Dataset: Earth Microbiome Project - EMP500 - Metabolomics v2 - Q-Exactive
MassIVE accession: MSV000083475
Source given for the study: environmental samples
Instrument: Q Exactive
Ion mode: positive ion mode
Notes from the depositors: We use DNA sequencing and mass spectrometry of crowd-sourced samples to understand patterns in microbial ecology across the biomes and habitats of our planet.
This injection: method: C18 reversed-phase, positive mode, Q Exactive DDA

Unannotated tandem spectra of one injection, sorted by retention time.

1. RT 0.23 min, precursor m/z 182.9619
105.0032 -> I=46
116.9881 -> I=60
134.9987 -> I=663
144.9830 -> I=67
153.0093 -> I=529
162.9937 -> I=999
172.9778 -> I=118
181.0042 -> I=21

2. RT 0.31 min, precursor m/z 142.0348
68.9824 -> I=53
72.9374 -> I=59
77.0085 -> I=58
82.0138 -> I=57
86.9927 -> I=120
90.9477 -> I=49
100.0243 -> I=506
101.0083 -> I=190
105.0032 -> I=531
113.9636 -> I=132
118.0110 -> I=77
118.0348 -> I=229
119.0189 -> I=999
123.0137 -> I=146
128.0191 -> I=649
131.9741 -> I=63
137.0294 -> I=171
142.0349 -> I=214

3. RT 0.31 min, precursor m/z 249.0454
101.0082 -> I=64
119.0188 -> I=116
129.0031 -> I=557
131.0188 -> I=99
143.0188 -> I=396
147.0137 -> I=999
155.0188 -> I=351
159.0137 -> I=268
161.0294 -> I=270
171.0137 -> I=168
173.0294 -> I=376
177.0242 -> I=211
185.0293 -> I=90
189.0242 -> I=488
207.0348 -> I=66
221.0505 -> I=77
231.0349 -> I=54
249.0454 -> I=495

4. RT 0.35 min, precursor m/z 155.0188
58.9982 -> I=25
77.0086 -> I=30
101.0082 -> I=68
105.0035 -> I=26
113.0082 -> I=123
113.9638 -> I=25
119.0189 -> I=332
131.0189 -> I=999
131.9740 -> I=22
132.0191 -> I=60
133.0344 -> I=42
137.0294 -> I=62
145.0349 -> I=31
149.0294 -> I=172
155.0188 -> I=216

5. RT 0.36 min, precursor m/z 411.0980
143.0185 -> I=91
155.0185 -> I=103
167.0191 -> I=52
173.0293 -> I=94
176.2297 -> I=36
185.0292 -> I=185
197.0296 -> I=78
215.0399 -> I=48
227.0399 -> I=105
231.0346 -> I=57
245.0504 -> I=999
249.0459 -> I=68
257.0506 -> I=43
263.0609 -> I=82
275.0609 -> I=86
293.0746 -> I=37
305.0706 -> I=74
365.0932 -> I=37

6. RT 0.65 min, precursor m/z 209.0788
55.0184 -> I=90
83.0488 -> I=81
121.1003 -> I=67
126.0907 -> I=82
149.0969 -> I=78
156.9030 -> I=65
163.0388 -> I=96
167.1059 -> I=67
177.0544 -> I=149
181.0494 -> I=83
203.9376 -> I=198
209.0788 -> I=999

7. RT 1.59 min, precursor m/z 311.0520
70.0656 -> I=537
112.0873 -> I=464
173.0209 -> I=697
185.8284 -> I=327
307.7170 -> I=367
311.0513 -> I=999

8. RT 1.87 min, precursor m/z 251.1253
66.9148 -> I=51
84.9604 -> I=60
87.0437 -> I=54
99.1325 -> I=66
131.0190 -> I=61
192.0782 -> I=64
232.9274 -> I=83
251.1248 -> I=999

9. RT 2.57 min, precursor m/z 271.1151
53.9274 -> I=45
60.9395 -> I=41
70.0653 -> I=200
71.0688 -> I=105
105.8770 -> I=50
133.8666 -> I=51
210.1493 -> I=136
211.0756 -> I=63
271.1157 -> I=999

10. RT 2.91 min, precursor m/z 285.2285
70.0654 -> I=999
112.0869 -> I=760
267.1702 -> I=119
285.2285 -> I=68

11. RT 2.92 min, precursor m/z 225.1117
69.0338 -> I=180
95.0493 -> I=331
97.0648 -> I=194
99.0440 -> I=323
107.0490 -> I=198
109.0648 -> I=192
119.0857 -> I=235
123.0803 -> I=298
125.0961 -> I=243
137.0961 -> I=171
149.0963 -> I=246
161.0961 -> I=459
171.0806 -> I=226
179.1066 -> I=574
189.0908 -> I=479
207.1012 -> I=617
207.1371 -> I=364
225.1104 -> I=999

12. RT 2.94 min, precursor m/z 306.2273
136.0614 -> I=725
149.0598 -> I=702
166.0853 -> I=504
167.0676 -> I=980
170.9488 -> I=308
206.1174 -> I=999
288.1577 -> I=393
288.1945 -> I=334
289.1429 -> I=593

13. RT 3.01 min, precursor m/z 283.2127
70.0654 -> I=999
112.0868 -> I=653
181.0494 -> I=44
283.2126 -> I=164

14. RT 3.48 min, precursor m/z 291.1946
71.0495 -> I=256
81.0698 -> I=258
93.0700 -> I=320
99.0439 -> I=348
107.0855 -> I=398
109.0649 -> I=394
119.0854 -> I=294
121.0645 -> I=266
121.1010 -> I=285
123.0802 -> I=444
125.0960 -> I=300
135.0801 -> I=428
145.1007 -> I=361
149.0962 -> I=380
161.0961 -> I=274
163.1116 -> I=999
205.1221 -> I=669
273.1856 -> I=635

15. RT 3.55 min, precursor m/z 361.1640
107.0493 -> I=187
137.0597 -> I=166
151.0754 -> I=163
157.0645 -> I=157
161.0598 -> I=266
163.0752 -> I=203
167.0702 -> I=613
181.0858 -> I=999
189.0909 -> I=848
207.1006 -> I=127
225.0909 -> I=147
253.0861 -> I=133
257.1162 -> I=169
283.0962 -> I=144
285.1120 -> I=293
315.1231 -> I=152
317.1379 -> I=180
361.1620 -> I=615

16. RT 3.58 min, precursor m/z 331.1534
119.0489 -> I=103
137.0595 -> I=594
149.0594 -> I=151
151.0752 -> I=999
157.0648 -> I=114
161.0597 -> I=98
163.0751 -> I=238
189.0908 -> I=376
195.0800 -> I=163
223.0751 -> I=122
227.1063 -> I=350
253.0859 -> I=139
253.1215 -> I=151
255.1012 -> I=325
285.1118 -> I=216
287.1273 -> I=379
313.1431 -> I=107
331.1517 -> I=636

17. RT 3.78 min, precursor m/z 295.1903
71.0494 -> I=365
81.0700 -> I=389
95.0856 -> I=463
107.0854 -> I=478
111.0804 -> I=361
121.1011 -> I=465
125.0596 -> I=571
125.0960 -> I=792
127.1117 -> I=546
149.0963 -> I=383
151.1118 -> I=511
153.0910 -> I=380
167.1065 -> I=685
195.1015 -> I=594
209.1171 -> I=999
277.1798 -> I=393
277.2163 -> I=445
295.1885 -> I=521

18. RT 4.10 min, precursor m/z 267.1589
71.0494 -> I=181
95.0856 -> I=240
97.0647 -> I=243
99.0441 -> I=272
107.0853 -> I=223
109.0648 -> I=202
111.0804 -> I=186
121.1012 -> I=185
123.0803 -> I=244
149.0960 -> I=214
163.1116 -> I=354
181.1222 -> I=273
189.1271 -> I=177
191.1063 -> I=191
209.1171 -> I=999
249.1484 -> I=440
249.1843 -> I=223
267.1572 -> I=940

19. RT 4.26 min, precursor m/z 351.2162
93.0699 -> I=114
95.0855 -> I=88
99.0440 -> I=307
101.0597 -> I=107
107.0853 -> I=133
109.0648 -> I=100
123.0803 -> I=97
125.0960 -> I=295
149.0959 -> I=120
167.1065 -> I=103
183.1016 -> I=167
189.1271 -> I=100
195.1011 -> I=90
209.1169 -> I=127
293.1742 -> I=135
315.1954 -> I=115
333.2053 -> I=236
351.2143 -> I=999

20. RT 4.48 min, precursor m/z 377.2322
71.0493 -> I=171
81.0700 -> I=175
93.0699 -> I=159
99.0441 -> I=209
107.0854 -> I=263
109.0645 -> I=153
109.1012 -> I=189
119.0856 -> I=144
121.1008 -> I=184
123.0806 -> I=211
125.0960 -> I=446
127.1117 -> I=429
145.1010 -> I=158
147.1166 -> I=203
149.0959 -> I=173
155.1064 -> I=217
359.2580 -> I=152
377.2297 -> I=999

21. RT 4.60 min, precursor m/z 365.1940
93.0698 -> I=74
95.0854 -> I=69
99.0440 -> I=59
105.0697 -> I=55
107.0855 -> I=80
111.0804 -> I=49
121.1011 -> I=56
125.0959 -> I=59
127.1117 -> I=57
135.0804 -> I=49
165.0908 -> I=63
177.0892 -> I=97
193.1222 -> I=51
195.1009 -> I=63
211.0930 -> I=51
291.1952 -> I=54
347.1831 -> I=69
365.1928 -> I=999

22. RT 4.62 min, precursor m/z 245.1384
55.0547 -> I=249
57.0339 -> I=169
67.0545 -> I=187
79.0543 -> I=124
81.0700 -> I=175
83.0856 -> I=254
93.0699 -> I=169
97.1011 -> I=882
107.0855 -> I=293
121.1012 -> I=188
125.0960 -> I=999
135.0801 -> I=113
139.1113 -> I=118
145.1009 -> I=134
171.1003 -> I=114
189.1120 -> I=588
227.1244 -> I=114
245.1363 -> I=987

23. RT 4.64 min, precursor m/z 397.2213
55.0547 -> I=253
67.0545 -> I=254
79.0544 -> I=164
81.0700 -> I=144
83.0856 -> I=229
93.0699 -> I=108
95.0853 -> I=92
97.1011 -> I=759
107.0854 -> I=284
109.1011 -> I=131
125.0960 -> I=999
135.0803 -> I=132
153.0907 -> I=157
171.1015 -> I=195
189.1119 -> I=914
227.1275 -> I=386
245.1382 -> I=231
397.2190 -> I=790

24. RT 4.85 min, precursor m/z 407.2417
71.0496 -> I=78
81.0703 -> I=67
93.0702 -> I=76
95.0857 -> I=78
99.0441 -> I=94
107.0858 -> I=70
109.1015 -> I=70
123.0809 -> I=75
125.0965 -> I=75
127.1120 -> I=92
135.0808 -> I=95
149.0969 -> I=57
153.0913 -> I=75
155.1071 -> I=71
161.0964 -> I=66
251.1254 -> I=115
333.2046 -> I=87
407.2436 -> I=999

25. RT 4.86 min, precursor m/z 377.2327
69.0338 -> I=178
71.0494 -> I=181
85.0649 -> I=167
93.0699 -> I=178
95.0855 -> I=178
99.0440 -> I=175
107.0855 -> I=255
123.0805 -> I=174
125.0961 -> I=685
127.1117 -> I=423
147.1168 -> I=171
149.0961 -> I=182
155.1066 -> I=273
165.1276 -> I=186
189.1272 -> I=264
209.1532 -> I=189
359.2586 -> I=170
377.2299 -> I=999

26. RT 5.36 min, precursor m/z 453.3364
81.0701 -> I=370
95.0855 -> I=527
107.0855 -> I=479
109.1012 -> I=451
119.0855 -> I=559
121.1012 -> I=373
133.1013 -> I=431
135.1165 -> I=358
145.1010 -> I=422
159.1170 -> I=517
173.1324 -> I=407
187.1478 -> I=600
189.1636 -> I=705
201.1637 -> I=999
213.1631 -> I=378
219.1744 -> I=439
407.3306 -> I=548
453.3403 -> I=679

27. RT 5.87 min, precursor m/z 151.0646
81.0700 -> I=8
95.0491 -> I=19
95.0854 -> I=7
105.0335 -> I=253
106.0368 -> I=209
107.0391 -> I=361
151.0652 -> I=999

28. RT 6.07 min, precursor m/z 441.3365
81.0701 -> I=598
95.0855 -> I=810
107.0855 -> I=519
109.1012 -> I=622
119.0854 -> I=447
121.1011 -> I=523
133.1009 -> I=437
135.1166 -> I=360
147.1166 -> I=422
149.1323 -> I=334
159.1168 -> I=311
161.1324 -> I=308
177.1638 -> I=308
187.1481 -> I=387
189.1637 -> I=326
203.1794 -> I=346
423.3262 -> I=397
441.3394 -> I=999

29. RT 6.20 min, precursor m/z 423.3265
81.0700 -> I=393
93.0699 -> I=308
95.0854 -> I=644
107.0854 -> I=416
109.1012 -> I=472
119.0854 -> I=507
121.1011 -> I=502
145.1011 -> I=671
147.1169 -> I=383
149.1331 -> I=290
159.1165 -> I=484
173.1324 -> I=618
175.1476 -> I=473
187.1476 -> I=536
189.1637 -> I=527
201.1636 -> I=526
203.1790 -> I=332
423.3204 -> I=999

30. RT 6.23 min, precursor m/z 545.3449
57.0703 -> I=78
89.0597 -> I=136
93.0700 -> I=119
95.0855 -> I=123
105.0697 -> I=66
107.0857 -> I=107
109.1010 -> I=95
121.1011 -> I=83
163.1113 -> I=66
165.0904 -> I=69
187.1492 -> I=74
229.1197 -> I=86
261.1493 -> I=81
361.1957 -> I=74
403.2445 -> I=68
429.2623 -> I=106
447.2684 -> I=67
545.3405 -> I=999

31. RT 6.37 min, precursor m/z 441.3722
81.0700 -> I=223
95.0855 -> I=469
107.0854 -> I=314
109.1011 -> I=634
119.0854 -> I=222
121.1011 -> I=381
123.1167 -> I=253
133.1011 -> I=250
135.1165 -> I=249
147.1167 -> I=273
159.1167 -> I=259
187.1479 -> I=260
195.1742 -> I=243
227.1792 -> I=349
231.1744 -> I=305
245.1897 -> I=847
423.3656 -> I=386
441.3759 -> I=999

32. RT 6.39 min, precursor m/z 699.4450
73.0652 -> I=37
81.0699 -> I=34
87.0439 -> I=38
89.0596 -> I=103
133.0859 -> I=37
252.0611 -> I=32
511.3371 -> I=114
699.4429 -> I=999

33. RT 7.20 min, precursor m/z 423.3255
57.0704 -> I=347
81.0700 -> I=380
89.0598 -> I=475
95.0856 -> I=722
105.0700 -> I=708
107.0856 -> I=352
109.1012 -> I=542
119.0856 -> I=454
121.1012 -> I=423
133.1012 -> I=390
147.1169 -> I=359
159.1168 -> I=351
173.1326 -> I=506
175.1482 -> I=420
187.1481 -> I=999
189.1638 -> I=546
191.1795 -> I=790
203.1795 -> I=396

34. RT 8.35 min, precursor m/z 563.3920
73.9316 -> I=22
95.0857 -> I=31
124.0494 -> I=139
125.9543 -> I=21
161.1326 -> I=25
165.0883 -> I=152
207.1011 -> I=127
207.1354 -> I=999
235.1293 -> I=129
249.1465 -> I=136
251.1252 -> I=154
266.1488 -> I=38
267.1565 -> I=100
309.2789 -> I=30
320.1836 -> I=27
337.2338 -> I=58
413.9056 -> I=29
563.3932 -> I=166

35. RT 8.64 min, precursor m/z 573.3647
136.8903 -> I=26
139.0385 -> I=46
165.0184 -> I=148
167.0340 -> I=83
183.0291 -> I=135
196.9713 -> I=29
211.0230 -> I=121
239.0194 -> I=71
257.0292 -> I=999
313.0922 -> I=60

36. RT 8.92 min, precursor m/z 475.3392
83.0896 -> I=13
91.8706 -> I=18
95.0694 -> I=13
107.9145 -> I=13
143.9356 -> I=16
219.0991 -> I=473
258.1845 -> I=149
464.0000 -> I=17
475.3386 -> I=999

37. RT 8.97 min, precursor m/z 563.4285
62.9298 -> I=37
125.0593 -> I=40
281.1716 -> I=346
307.1882 -> I=114
348.0689 -> I=50
426.4376 -> I=49
563.4348 -> I=999

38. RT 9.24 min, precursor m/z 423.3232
81.0701 -> I=102
88.0591 -> I=48
91.8681 -> I=86
95.0695 -> I=49
107.0853 -> I=73
109.1007 -> I=63
120.9236 -> I=55
180.9896 -> I=168
423.3197 -> I=999

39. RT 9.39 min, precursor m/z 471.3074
91.8649 -> I=92
144.1808 -> I=80
215.1043 -> I=999
240.9065 -> I=87
287.3234 -> I=79

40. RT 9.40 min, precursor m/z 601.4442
91.8677 -> I=76
107.9968 -> I=66
299.1614 -> I=92
317.1715 -> I=397
324.9681 -> I=58
327.8254 -> I=78
328.3000 -> I=66
345.2038 -> I=999
601.4476 -> I=711

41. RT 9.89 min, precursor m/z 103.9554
51.1829 -> I=41
55.6273 -> I=50
57.4603 -> I=51
58.5529 -> I=44
62.9294 -> I=999
70.2628 -> I=45
73.3199 -> I=49
91.8693 -> I=64

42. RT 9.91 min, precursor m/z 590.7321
59.0496 -> I=190
81.0375 -> I=194
178.2047 -> I=159
225.1926 -> I=164
281.0615 -> I=166
294.8637 -> I=171
504.9629 -> I=218
590.7321 -> I=999

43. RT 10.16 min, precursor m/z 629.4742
91.8661 -> I=122
103.0900 -> I=58
106.8653 -> I=53
179.8592 -> I=60
208.0216 -> I=62
219.0982 -> I=52
317.1720 -> I=999
629.4725 -> I=232

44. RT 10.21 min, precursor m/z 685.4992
79.9035 -> I=56
91.8657 -> I=124
91.8702 -> I=97
97.0536 -> I=70
125.9274 -> I=79
215.0038 -> I=65
337.6888 -> I=70
401.2291 -> I=999
471.2857 -> I=76
685.5043 -> I=118

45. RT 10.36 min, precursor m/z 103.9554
62.9294 -> I=999
76.9777 -> I=44
82.1509 -> I=47
86.6423 -> I=45

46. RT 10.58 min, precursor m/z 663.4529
54.0261 -> I=21
57.0703 -> I=114
64.0850 -> I=21
91.8687 -> I=45
137.9030 -> I=22
167.0892 -> I=29
271.1650 -> I=27
327.0777 -> I=251
383.1404 -> I=409
439.1443 -> I=48
439.2029 -> I=658
477.4005 -> I=27
495.2654 -> I=999
551.3262 -> I=350
607.3921 -> I=169
663.4471 -> I=46

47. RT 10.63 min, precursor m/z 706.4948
57.0704 -> I=115
81.0678 -> I=20
327.0771 -> I=117
383.1405 -> I=356
439.2028 -> I=628
439.2634 -> I=36
495.2654 -> I=999
551.3281 -> I=469
607.3909 -> I=411
632.6298 -> I=29
663.4519 -> I=187

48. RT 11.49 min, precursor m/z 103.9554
62.9294 -> I=999

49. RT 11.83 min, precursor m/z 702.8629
90.9766 -> I=459
158.9641 -> I=522
226.9515 -> I=999
294.9391 -> I=51
362.9264 -> I=184
430.9120 -> I=32

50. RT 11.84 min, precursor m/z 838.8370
90.9766 -> I=329
91.8659 -> I=25
158.9641 -> I=489
226.9515 -> I=999
294.9389 -> I=75
362.9265 -> I=270
430.9140 -> I=184

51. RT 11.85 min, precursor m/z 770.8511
90.9767 -> I=439
158.9641 -> I=543
226.9515 -> I=999
294.9396 -> I=52
362.9256 -> I=231
430.9138 -> I=88

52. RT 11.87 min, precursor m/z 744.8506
64.9777 -> I=433
90.9767 -> I=65
158.9644 -> I=48
192.1629 -> I=22
200.9520 -> I=999
226.9511 -> I=57
336.9263 -> I=359
404.9158 -> I=98
502.9294 -> I=24
651.9009 -> I=21

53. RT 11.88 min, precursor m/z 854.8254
56.9957 -> I=57
61.8899 -> I=55
64.9778 -> I=299
90.9767 -> I=80
174.9527 -> I=999
200.9521 -> I=390
242.9406 -> I=236
310.9277 -> I=458
378.9145 -> I=350
446.9012 -> I=152
514.8928 -> I=140

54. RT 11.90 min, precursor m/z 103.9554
60.0812 -> I=32
62.9294 -> I=999
97.0076 -> I=58

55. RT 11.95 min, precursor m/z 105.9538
60.9868 -> I=49
64.9276 -> I=942
78.9972 -> I=139
96.0525 -> I=34
97.0076 -> I=999
99.0032 -> I=145
100.9988 -> I=24

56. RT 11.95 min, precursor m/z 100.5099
57.9353 -> I=341
58.9431 -> I=113
59.0608 -> I=95
59.9307 -> I=999
72.9374 -> I=107
75.9455 -> I=117
89.0019 -> I=261
90.9476 -> I=93
93.9559 -> I=179
98.0072 -> I=206

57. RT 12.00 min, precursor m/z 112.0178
70.9420 -> I=999
71.9404 -> I=52
88.0043 -> I=36
88.9523 -> I=957
89.0019 -> I=365
97.0095 -> I=30
98.0071 -> I=259
106.9628 -> I=344

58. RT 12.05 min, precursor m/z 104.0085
60.9868 -> I=33
62.9294 -> I=581
78.9971 -> I=123
97.0075 -> I=999
99.0032 -> I=105

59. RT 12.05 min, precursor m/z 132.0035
62.9294 -> I=520
72.9373 -> I=999
73.0286 -> I=62
88.0042 -> I=311
89.0019 -> I=144
90.9031 -> I=354
90.9476 -> I=945
97.0093 -> I=251
98.0071 -> I=108
99.0032 -> I=326
100.0241 -> I=31
108.9138 -> I=51
108.9582 -> I=321
113.9636 -> I=693
115.9638 -> I=51
121.9660 -> I=394
122.0191 -> I=611
126.9239 -> I=39

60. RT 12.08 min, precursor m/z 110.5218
68.9353 -> I=32
72.9373 -> I=41
77.9988 -> I=91
87.0040 -> I=999
88.0041 -> I=93
90.9476 -> I=52
96.0092 -> I=106
97.0094 -> I=56
108.9581 -> I=28
